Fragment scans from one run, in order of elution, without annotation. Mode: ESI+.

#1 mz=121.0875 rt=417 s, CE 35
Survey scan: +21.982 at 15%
(59.050, 25)
(73.076, 45)
(74.079, 1000)
(121.087, 328)

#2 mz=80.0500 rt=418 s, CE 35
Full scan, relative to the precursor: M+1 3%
(53.039, 16)
(63.999, 12)
(80.050, 1000)

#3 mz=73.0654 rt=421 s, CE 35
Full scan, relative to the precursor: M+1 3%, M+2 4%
(50.690, 47)
(51.336, 47)
(53.003, 101)
(55.055, 249)
(58.377, 52)
(59.641, 50)
(60.215, 53)
(62.924, 63)
(71.455, 50)
(73.066, 1000)

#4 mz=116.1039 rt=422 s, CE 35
(70.066, 1000)
(71.069, 32)

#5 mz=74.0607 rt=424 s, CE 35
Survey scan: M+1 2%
(56.050, 6)
(74.061, 1000)

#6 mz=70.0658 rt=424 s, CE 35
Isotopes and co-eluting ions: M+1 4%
(68.050, 12)
(70.066, 1000)

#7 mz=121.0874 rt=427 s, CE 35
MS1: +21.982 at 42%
(59.050, 23)
(73.076, 49)
(74.079, 1000)
(121.087, 320)

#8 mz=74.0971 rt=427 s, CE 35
(56.050, 15)
(74.097, 1000)

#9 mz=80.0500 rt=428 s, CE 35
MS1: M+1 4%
(53.039, 15)
(63.999, 15)
(80.050, 1000)

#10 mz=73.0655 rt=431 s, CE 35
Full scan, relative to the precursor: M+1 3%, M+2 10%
(52.830, 77)
(55.055, 122)
(55.820, 87)
(64.693, 84)
(73.065, 1000)

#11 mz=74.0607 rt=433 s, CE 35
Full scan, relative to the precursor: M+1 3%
(56.050, 5)
(74.061, 1000)

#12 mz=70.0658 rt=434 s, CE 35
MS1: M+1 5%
(68.050, 12)
(70.066, 1000)

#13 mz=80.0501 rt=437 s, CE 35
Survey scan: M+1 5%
(53.039, 18)
(63.999, 14)
(80.050, 1000)

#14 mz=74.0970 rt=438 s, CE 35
(56.050, 28)
(74.097, 1000)

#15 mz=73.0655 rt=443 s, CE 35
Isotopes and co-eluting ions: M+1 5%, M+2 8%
(53.003, 99)
(55.019, 43)
(55.055, 183)
(56.050, 32)
(57.058, 24)
(59.445, 21)
(59.522, 27)
(64.784, 20)
(64.839, 19)
(73.065, 1000)

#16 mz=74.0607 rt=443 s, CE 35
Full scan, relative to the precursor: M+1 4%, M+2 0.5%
(56.050, 7)
(74.061, 1000)

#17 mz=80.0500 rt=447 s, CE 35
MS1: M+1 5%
(53.039, 18)
(63.999, 16)
(80.050, 1000)

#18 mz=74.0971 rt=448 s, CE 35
(56.050, 30)
(74.097, 1000)

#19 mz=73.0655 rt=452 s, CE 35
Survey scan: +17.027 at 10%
(51.835, 23)
(53.003, 135)
(55.055, 168)
(73.065, 1000)

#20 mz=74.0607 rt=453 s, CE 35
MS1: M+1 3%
(56.050, 13)
(74.061, 1000)

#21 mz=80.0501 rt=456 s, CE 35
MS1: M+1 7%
(53.039, 16)
(61.011, 6)
(63.999, 14)
(80.050, 1000)

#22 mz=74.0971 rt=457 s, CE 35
(56.050, 42)
(74.097, 1000)

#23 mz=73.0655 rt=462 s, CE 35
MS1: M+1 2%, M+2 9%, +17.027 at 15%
(53.003, 46)
(55.055, 177)
(55.363, 28)
(73.065, 1000)

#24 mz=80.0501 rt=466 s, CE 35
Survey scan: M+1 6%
(53.040, 17)
(63.999, 15)
(80.050, 1000)

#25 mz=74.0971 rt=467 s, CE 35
(56.050, 18)
(57.985, 11)
(65.988, 13)
(74.097, 1000)

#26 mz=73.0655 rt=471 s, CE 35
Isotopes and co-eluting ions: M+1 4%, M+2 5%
(50.744, 22)
(53.003, 104)
(55.019, 29)
(55.055, 215)
(56.050, 48)
(59.078, 23)
(63.166, 23)
(73.066, 1000)

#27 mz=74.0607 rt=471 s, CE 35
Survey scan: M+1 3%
(56.050, 21)
(74.061, 1000)

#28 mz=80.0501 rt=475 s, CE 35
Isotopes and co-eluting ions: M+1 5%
(53.039, 19)
(63.999, 13)
(80.050, 1000)

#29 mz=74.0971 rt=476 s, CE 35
(56.050, 100)
(57.034, 26)
(74.097, 1000)

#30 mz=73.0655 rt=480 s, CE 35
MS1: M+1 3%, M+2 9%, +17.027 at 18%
(53.003, 127)
(55.019, 26)
(55.055, 142)
(56.050, 184)
(57.034, 30)
(64.338, 23)
(73.066, 1000)

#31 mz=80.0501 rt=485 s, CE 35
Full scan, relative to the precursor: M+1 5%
(53.039, 16)
(61.011, 5)
(63.999, 16)
(80.050, 1000)

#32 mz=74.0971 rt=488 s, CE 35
(56.050, 400)
(57.034, 217)
(74.097, 1000)

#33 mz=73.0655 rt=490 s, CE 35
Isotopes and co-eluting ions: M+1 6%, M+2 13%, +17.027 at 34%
(53.003, 34)
(55.055, 182)
(55.739, 36)
(56.050, 592)
(57.034, 281)
(57.058, 36)
(71.484, 35)
(73.065, 1000)

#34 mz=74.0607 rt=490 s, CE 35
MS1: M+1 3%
(56.050, 229)
(57.034, 90)
(74.061, 1000)

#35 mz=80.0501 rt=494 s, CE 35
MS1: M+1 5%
(53.039, 18)
(63.999, 12)
(80.050, 1000)

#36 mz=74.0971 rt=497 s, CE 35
(56.050, 863)
(57.034, 394)
(74.097, 1000)

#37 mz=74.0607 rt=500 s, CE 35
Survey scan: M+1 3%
(56.050, 310)
(57.034, 132)
(74.061, 1000)

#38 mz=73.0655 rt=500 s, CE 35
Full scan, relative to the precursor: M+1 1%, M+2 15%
(52.067, 59)
(55.055, 76)
(56.050, 859)
(57.034, 428)
(64.129, 47)
(65.643, 46)
(73.065, 1000)

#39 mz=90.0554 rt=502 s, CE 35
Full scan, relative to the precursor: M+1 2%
(70.066, 23)
(72.045, 136)
(72.081, 1000)
(82.957, 26)
(90.055, 252)

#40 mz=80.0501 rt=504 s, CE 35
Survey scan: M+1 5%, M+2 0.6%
(53.039, 18)
(63.999, 14)
(80.050, 1000)

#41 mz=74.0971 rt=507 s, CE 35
(56.050, 434)
(57.034, 181)
(74.097, 1000)

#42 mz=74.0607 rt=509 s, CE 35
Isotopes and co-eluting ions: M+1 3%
(56.050, 147)
(57.034, 58)
(74.061, 1000)

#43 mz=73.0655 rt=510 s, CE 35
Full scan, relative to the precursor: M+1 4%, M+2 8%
(52.087, 31)
(53.003, 133)
(55.055, 75)
(55.574, 26)
(56.050, 242)
(57.034, 64)
(73.065, 1000)

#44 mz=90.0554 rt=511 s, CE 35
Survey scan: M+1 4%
(54.874, 48)
(72.081, 291)
(85.136, 61)
(90.055, 1000)

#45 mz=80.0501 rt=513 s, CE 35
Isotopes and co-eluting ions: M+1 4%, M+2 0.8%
(53.039, 17)
(63.999, 15)
(80.050, 1000)

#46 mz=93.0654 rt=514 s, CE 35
(61.139, 128)
(62.672, 147)
(85.619, 147)
(93.066, 1000)

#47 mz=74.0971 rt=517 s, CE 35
(56.050, 90)
(57.034, 43)
(74.097, 1000)

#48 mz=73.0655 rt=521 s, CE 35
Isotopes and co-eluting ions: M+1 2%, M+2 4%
(53.003, 126)
(55.019, 36)
(55.055, 65)
(56.050, 61)
(65.095, 25)
(69.235, 23)
(73.066, 1000)

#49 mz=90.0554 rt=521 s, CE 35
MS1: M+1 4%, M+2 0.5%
(70.661, 38)
(72.082, 171)
(72.875, 38)
(74.780, 32)
(75.522, 41)
(90.055, 1000)

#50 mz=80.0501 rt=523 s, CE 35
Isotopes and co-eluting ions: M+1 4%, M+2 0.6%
(53.039, 17)
(63.999, 11)
(80.050, 1000)

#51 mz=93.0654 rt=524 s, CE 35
(60.567, 56)
(81.815, 71)
(85.631, 55)
(93.065, 1000)

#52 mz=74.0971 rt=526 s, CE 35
(56.050, 53)
(57.034, 11)
(74.097, 1000)

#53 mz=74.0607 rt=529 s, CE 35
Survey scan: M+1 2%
(56.050, 31)
(74.061, 1000)

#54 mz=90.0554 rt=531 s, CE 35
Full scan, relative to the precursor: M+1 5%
(51.059, 104)
(52.282, 106)
(53.825, 121)
(55.920, 107)
(56.315, 105)
(59.621, 113)
(63.835, 110)
(90.056, 1000)

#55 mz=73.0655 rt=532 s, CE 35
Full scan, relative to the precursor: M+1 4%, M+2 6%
(51.642, 24)
(53.003, 114)
(55.019, 23)
(55.055, 43)
(56.050, 48)
(59.935, 26)
(62.016, 24)
(66.293, 25)
(73.066, 1000)

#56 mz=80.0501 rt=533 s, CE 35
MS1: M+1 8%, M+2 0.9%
(53.039, 18)
(63.999, 13)
(80.050, 1000)

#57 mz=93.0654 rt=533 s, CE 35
(66.744, 95)
(89.655, 100)
(90.288, 85)
(91.055, 142)
(93.065, 1000)

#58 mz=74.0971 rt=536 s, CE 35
(56.050, 59)
(74.097, 1000)

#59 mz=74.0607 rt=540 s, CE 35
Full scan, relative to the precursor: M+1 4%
(56.050, 38)
(74.061, 1000)

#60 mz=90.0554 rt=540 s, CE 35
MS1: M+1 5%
(58.985, 72)
(72.081, 681)
(85.890, 74)
(90.055, 1000)

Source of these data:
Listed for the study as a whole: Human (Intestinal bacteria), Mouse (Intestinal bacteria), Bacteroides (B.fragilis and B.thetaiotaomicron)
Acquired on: Thermo Q-Exactive HF
Time: 24 h
Method: HILIC-HRMS
Treatment: 13C-labelled inulin tracer
Material: microbial cells
Sample: sample source: Human feces
Study: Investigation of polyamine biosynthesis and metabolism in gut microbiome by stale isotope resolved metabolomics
